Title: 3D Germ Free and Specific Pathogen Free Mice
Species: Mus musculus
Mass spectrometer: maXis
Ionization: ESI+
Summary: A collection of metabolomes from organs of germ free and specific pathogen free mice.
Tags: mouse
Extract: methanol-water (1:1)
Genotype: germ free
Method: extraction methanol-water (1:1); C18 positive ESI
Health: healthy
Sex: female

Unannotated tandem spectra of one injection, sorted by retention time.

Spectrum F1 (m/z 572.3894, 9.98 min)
(572.3917 100); (460.2666 19); (400.2438 18); (248.1297 18); (266.1382 15); (512.3693 15); (569.4320 10); (220.1318 9); (230.1200 8); (458.2979 8)

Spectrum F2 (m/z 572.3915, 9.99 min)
(572.3918 100); (248.1283 20); (460.2647 19); (266.1392 17); (512.3713 14); (461.2960 12); (202.1240 11); (288.1232 10); (400.2462 9); (220.1333 8)

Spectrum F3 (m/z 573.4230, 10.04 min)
(573.4226 100); (461.2971 57); (177.0908 43); (331.2404 42); (247.1105 28); (359.2272 25); (377.2373 20); (462.2977 20); (220.1062 17); (571.4130 17)

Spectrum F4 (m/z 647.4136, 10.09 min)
(647.4146 100); (645.4942 69); (281.1342 42); (263.1349 29); (236.1357 19); (587.3850 19); (235.1358 16); (535.2881 14); (264.1299 14); (217.1304 12)

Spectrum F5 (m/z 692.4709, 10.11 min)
(692.4739 100); (632.4511 53); (689.5136 37); (633.4488 32); (285.1498 31); (610.4716 31); (689.4350 22); (610.1954 19); (200.1266 18); (607.3867 18)

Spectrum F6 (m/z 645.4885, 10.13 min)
(645.4933 100); (281.1327 21); (249.1422 17); (235.1744 15); (497.5125 13); (179.1211 12); (432.3216 12); (205.2058 12); (140.9640 12); (535.3997 12)

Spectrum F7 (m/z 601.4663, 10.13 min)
(601.4643 100); (276.1520 7); (558.6439 7); (421.2514 7); (243.0956 7); (422.2595 7); (351.2551 7); (400.2423 7); (323.1471 6); (291.2305 6)

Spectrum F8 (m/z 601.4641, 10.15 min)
(601.4644 100); (553.4264 8); (155.1078 6); (133.0932 6); (158.9712 6); (476.2880 6); (149.0656 6); (303.1066 6); (195.0245 5); (87.0529 5)

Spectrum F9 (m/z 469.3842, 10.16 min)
(469.3852 100); (179.1110 20); (175.1445 14); (311.1046 14); (147.1256 12); (96.0961 12); (339.3427 12); (175.1183 11); (215.1031 11); (195.0717 11)

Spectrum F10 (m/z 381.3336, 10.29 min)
(381.3325 100); (87.0547 14); (115.0540 14); (165.1707 13); (106.0791 13); (283.0987 13); (135.1257 13); (184.0814 12); (198.2165 12); (301.2061 12)

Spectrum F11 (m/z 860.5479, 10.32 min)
(860.5497 100); (422.8917 16); (358.7642 16); (321.1475 15); (531.4913 15); (521.4661 15); (208.1261 14); (858.5401 13); (800.5281 13); (517.2259 13)

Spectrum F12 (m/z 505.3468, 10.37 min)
(505.3433 100); (503.2838 94); (393.2264 63); (395.2454 61); (91.0647 55); (307.1550 53); (101.0988 49); (458.3688 46); (325.2296 44); (399.2361 42)

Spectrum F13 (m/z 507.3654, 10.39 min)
(507.3627 100); (395.2355 33); (505.3437 21); (396.2370 17); (97.0728 15); (133.0908 12); (459.3780 11); (249.1481 10); (235.2411 10); (393.2289 10)

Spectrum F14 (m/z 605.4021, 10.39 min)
(605.3998 100); (225.0764 26); (493.2736 25); (602.4342 21); (603.4390 20); (603.4007 17); (547.3996 15); (281.1421 14); (288.2322 14); (421.2641 13)

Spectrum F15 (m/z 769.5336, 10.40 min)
(184.0756 100); (769.5335 45); (389.2049 17); (421.2606 16); (766.4629 15); (185.0786 15); (288.1588 14); (477.3106 14); (282.1496 12); (306.1679 12)

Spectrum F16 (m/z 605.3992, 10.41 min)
(605.3981 100); (603.4371 65); (602.4351 62); (225.0776 21); (545.3793 16); (490.3105 14); (493.2755 12); (491.3180 12); (227.0918 11); (547.3823 10)

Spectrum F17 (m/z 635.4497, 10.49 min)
(635.4501 100); (633.4328 47); (524.3322 25); (523.3196 17); (632.4633 10); (367.2298 9); (491.3123 8); (409.1796 8); (523.5397 8); (117.1167 8)

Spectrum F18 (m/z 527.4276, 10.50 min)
(527.4257 100); (525.2842 14); (187.0905 10); (507.2801 10); (192.9210 9); (268.0082 9); (281.8435 9); (190.9108 9); (507.8309 8); (223.1276 8)

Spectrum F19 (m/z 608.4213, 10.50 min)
(608.4175 100); (605.3962 50); (495.2935 50); (221.0438 34); (606.4035 32); (225.0805 30); (383.1619 23); (161.0626 19); (227.0942 19); (239.0567 18)

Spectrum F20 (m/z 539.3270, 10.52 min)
(282.2830 100); (497.2776 90); (498.2795 68); (499.2776 50); (299.3019 35); (283.2857 28); (371.1623 26); (537.4119 26); (539.3243 23); (236.8113 23)

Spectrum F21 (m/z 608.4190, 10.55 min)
(605.3994 100); (608.4262 91); (606.4046 65); (257.0706 46); (239.0519 33); (480.3411 32); (339.1751 26); (183.7800 26); (441.3879 25); (606.5579 25)

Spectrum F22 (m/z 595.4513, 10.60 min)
(595.4526 100); (310.3050 38); (327.3327 19); (217.0896 17); (93.0764 17); (310.3536 16); (234.1289 15); (83.0713 15); (179.1174 15); (312.3142 15)

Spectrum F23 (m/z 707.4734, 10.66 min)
(707.4722 100); (646.4850 33); (704.4939 29); (663.4501 28); (607.3949 26); (646.4531 21); (608.3881 19); (313.2808 16); (515.3830 15); (625.4781 15)

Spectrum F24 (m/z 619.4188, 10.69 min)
(619.4194 100); (616.5875 29); (278.1671 18); (293.1499 17); (374.2326 15); (243.1728 14); (455.2632 14); (616.4325 14); (395.2090 14); (486.9889 14)

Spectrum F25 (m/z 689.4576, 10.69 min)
(689.4539 100); (577.3342 32); (437.1870 22); (687.5197 22); (258.0748 19); (447.2024 18); (207.0978 18); (381.3029 17); (258.9761 17); (340.2073 17)

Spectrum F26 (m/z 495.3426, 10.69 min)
(495.3446 100); (493.2275 25); (308.8087 18); (203.0274 15); (158.9736 15); (383.1801 15); (146.9159 14); (209.0706 14); (318.8090 13); (437.1885 13)

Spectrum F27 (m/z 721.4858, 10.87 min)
(721.4869 100); (719.4688 24); (142.9463 16); (221.0834 15); (661.4675 10); (145.1243 10); (718.5812 10); (533.3588 9); (177.0572 9); (523.4660 8)

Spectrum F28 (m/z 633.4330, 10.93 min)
(633.4286 100); (522.3136 35); (521.3016 26); (409.1799 24); (164.0843 16); (631.3954 14); (630.2139 13); (523.3227 12); (573.4606 12); (413.5057 12)

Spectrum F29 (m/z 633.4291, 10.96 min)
(633.4264 100); (521.3041 20); (352.2490 16); (631.3957 15); (631.5015 14); (239.0514 12); (323.0778 9); (510.6223 9); (522.3021 9); (240.0760 9)

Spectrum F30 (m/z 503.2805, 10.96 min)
(503.2797 100); (501.4208 44); (143.0959 40); (459.2684 20); (411.2718 17); (227.1047 17); (222.0260 16); (305.1577 16); (392.7794 16); (457.2809 15)

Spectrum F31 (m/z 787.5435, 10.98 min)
(184.0755 100); (787.5408 18); (185.0824 14); (785.5303 13); (727.5280 12); (726.4965 11); (137.1129 11); (728.5541 9); (553.2572 8); (87.0509 8)

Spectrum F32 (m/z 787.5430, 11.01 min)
(184.0771 100); (787.5384 32); (785.5115 10); (146.9858 9); (606.5620 9); (605.5476 9); (108.0970 8); (285.2739 8); (126.0126 7); (785.3448 7)

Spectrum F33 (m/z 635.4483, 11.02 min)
(635.4473 100); (633.4315 41); (523.3264 11); (521.3049 11); (524.3272 7); (522.3127 6); (411.2003 4); (483.5301 4); (525.3308 4); (219.8022 3)

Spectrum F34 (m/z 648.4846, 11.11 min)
(286.1443 100); (304.1559 70); (406.2258 60); (322.1708 46); (434.2946 45); (648.4769 41); (378.2257 31); (190.1288 30); (379.2359 30); (226.1287 28)

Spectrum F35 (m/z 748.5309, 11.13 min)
(748.5364 100); (688.5151 24); (636.4084 14); (228.0954 11); (554.4078 11); (689.5141 10); (341.2205 8); (395.1642 7); (744.8257 7); (745.5564 7)

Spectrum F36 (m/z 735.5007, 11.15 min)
(735.4999 100); (733.4902 40); (239.0937 37); (193.0901 16); (732.5336 13); (184.0758 13); (221.0834 13); (733.9744 13); (257.1012 12); (561.3483 11)

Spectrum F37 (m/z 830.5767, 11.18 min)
(830.5756 100); (828.5485 19); (770.5530 17); (771.5685 16); (242.0025 15); (516.3671 14); (672.5300 14); (87.0570 14); (176.0664 14); (464.3337 14)

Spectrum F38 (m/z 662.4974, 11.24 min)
(662.4960 100); (550.3723 18); (551.3713 9); (153.1367 7); (190.1756 6); (295.1148 6); (163.0806 6); (336.1875 6); (301.8113 6); (420.3107 6)

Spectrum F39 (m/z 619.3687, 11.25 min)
(619.3679 100); (573.3671 17); (617.3574 17); (559.5179 16); (572.5013 16); (385.0750 15); (279.1637 14); (558.2650 14); (173.0548 14); (617.4866 14)

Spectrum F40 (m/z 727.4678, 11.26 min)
(727.4747 100); (685.4357 94); (589.5542 85); (365.2632 77); (339.2922 68); (392.2916 58); (660.4369 57); (686.4425 56); (229.1479 53); (366.2973 53)

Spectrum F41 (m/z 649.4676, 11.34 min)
(649.4680 100); (213.0787 38); (647.4500 27); (537.3422 16); (589.4501 11); (535.3222 9); (365.1914 6); (477.3159 5); (425.2191 5); (538.3456 5)

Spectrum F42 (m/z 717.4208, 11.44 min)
(497.2753 100); (715.4877 30); (498.2812 24); (226.8749 20); (280.2597 20); (647.4366 19); (563.4555 18); (714.5469 18); (394.9821 18); (299.0745 17)

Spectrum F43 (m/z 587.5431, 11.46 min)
(587.5443 100); (585.4561 20); (252.8729 19); (502.8048 16); (132.9917 16); (206.8997 15); (585.4490 14); (148.9776 14); (148.9510 13); (249.1567 13)

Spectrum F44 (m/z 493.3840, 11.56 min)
(493.3845 100); (381.2596 95); (269.1390 28); (382.2627 25); (184.8911 10); (190.9016 7); (138.0711 6); (358.1538 6); (193.0167 6); (223.1304 5)

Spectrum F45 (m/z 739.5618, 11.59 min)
(308.1545 100); (739.5574 67); (575.4213 61); (736.4600 35); (391.2768 34); (200.1207 33); (576.4247 32); (244.1266 29); (280.1467 26); (735.4728 24)

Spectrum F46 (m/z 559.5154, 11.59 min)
(559.5154 100); (515.2343 17); (189.0336 14); (218.9218 13); (262.2333 13); (187.0628 13); (354.9079 13); (259.0530 12); (310.9890 12); (98.0899 12)

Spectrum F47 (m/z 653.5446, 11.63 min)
(264.1242 100); (544.3622 41); (225.0810 34); (546.3762 31); (265.1257 27); (432.2290 24); (192.1441 24); (282.1341 21); (262.1059 18); (545.3635 16)

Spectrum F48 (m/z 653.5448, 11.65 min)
(264.1267 100); (225.0815 41); (190.1262 39); (282.1353 37); (546.3768 36); (265.1284 33); (226.9516 28); (220.1367 28); (266.1349 27); (283.3203 26)

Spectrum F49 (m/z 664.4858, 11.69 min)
(661.4601 100); (664.4807 88); (551.3532 43); (225.0813 35); (662.4680 34); (478.2915 27); (603.4385 25); (181.0891 25); (660.5035 23); (417.2219 22)

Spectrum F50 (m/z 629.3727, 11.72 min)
(629.3701 100); (90.9835 18); (213.8436 17); (241.0642 17); (324.8904 17); (491.4138 16); (197.0791 15); (185.1192 15); (554.3311 15); (492.9794 14)

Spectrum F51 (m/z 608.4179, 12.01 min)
(608.4186 100); (555.5130 12); (197.1200 11); (357.1802 11); (282.3229 10); (283.2756 10); (605.4030 10); (115.0858 10); (365.1625 10); (145.1023 10)

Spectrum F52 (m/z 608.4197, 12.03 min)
(608.4178 100); (203.1323 4); (535.2513 3); (472.9922 3); (438.2810 3); (177.0173 3); (315.3756 3); (259.2066 3); (537.1339 3); (546.4479 3)

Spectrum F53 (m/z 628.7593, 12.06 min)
(586.4323 100); (226.9536 29); (186.1307 29); (587.4409 27); (400.9910 19); (281.8459 17); (461.1992 17); (461.7501 16); (628.7657 16); (369.2655 16)

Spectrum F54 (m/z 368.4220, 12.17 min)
(368.4222 100); (324.3234 42); (325.3270 26); (249.8120 11); (109.1090 11); (111.0505 10); (151.0343 9); (324.3801 9); (239.1950 9); (72.0352 9)

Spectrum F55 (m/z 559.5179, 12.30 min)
(559.5175 100); (557.4423 39); (515.3109 34); (297.2109 32); (411.1324 32); (347.0837 29); (188.1029 26); (154.9980 25); (389.2433 25); (90.9852 24)

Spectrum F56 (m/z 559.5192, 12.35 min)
(559.5172 100); (176.0722 24); (170.0943 24); (115.0266 23); (255.0540 23); (515.3293 22); (371.2249 22); (557.4763 21); (286.0202 21); (355.1409 20)

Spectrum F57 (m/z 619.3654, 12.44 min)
(619.3649 100); (617.4750 16); (313.2017 15); (361.1294 14); (617.4345 14); (90.9860 13); (102.0707 12); (616.1743 12); (179.9813 12); (282.3120 12)

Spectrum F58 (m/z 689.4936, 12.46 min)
(689.4932 100); (686.4323 28); (577.3617 26); (687.4202 16); (216.9244 13); (579.3787 13); (402.1397 11); (578.3971 11); (620.9934 11); (133.0904 11)

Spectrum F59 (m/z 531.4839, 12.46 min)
(531.4796 100); (158.9676 36); (529.3317 19); (529.4571 17); (126.9800 16); (90.9829 16); (327.9912 16); (372.9904 16); (153.0520 15); (135.0120 15)

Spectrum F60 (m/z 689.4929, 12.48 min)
(689.4941 100); (577.3646 28); (465.2376 17); (686.4465 17); (226.9523 17); (687.5223 15); (578.3718 14); (506.9285 11); (206.1860 11); (123.1305 10)

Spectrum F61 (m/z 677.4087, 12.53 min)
(677.4089 100); (158.9711 25); (373.8714 15); (372.1668 13); (641.4365 13); (343.1764 13); (675.4429 12); (284.9481 11); (300.9509 11); (293.1804 11)

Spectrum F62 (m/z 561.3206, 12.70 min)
(559.3750 100); (559.5128 78); (561.3218 77); (218.9268 21); (385.1696 17); (401.2989 17); (515.3160 17); (213.1014 16); (254.9793 15); (184.9826 15)

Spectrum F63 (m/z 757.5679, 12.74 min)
(757.5625 100); (164.8640 13); (515.2980 12); (89.0558 12); (87.0694 11); (184.0794 11); (352.9626 11); (283.1552 11); (705.8156 11); (200.1245 10)

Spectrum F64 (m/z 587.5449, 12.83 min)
(587.5414 100); (122.9933 21); (165.0982 20); (101.0743 20); (177.1353 20); (485.3032 19); (585.4543 19); (585.5172 19); (124.0957 18); (226.9567 18)

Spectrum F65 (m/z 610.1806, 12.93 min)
(355.0691 100); (285.0077 42); (239.0979 39); (149.0497 35); (299.0623 34); (356.0692 34); (418.9961 23); (221.0883 23); (287.0050 17); (281.0503 16)

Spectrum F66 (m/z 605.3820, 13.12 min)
(537.3942 100); (538.3981 61); (603.4075 41); (539.3866 22); (541.4268 22); (540.3987 18); (423.2636 15); (603.5002 14); (271.2288 13); (175.1366 12)
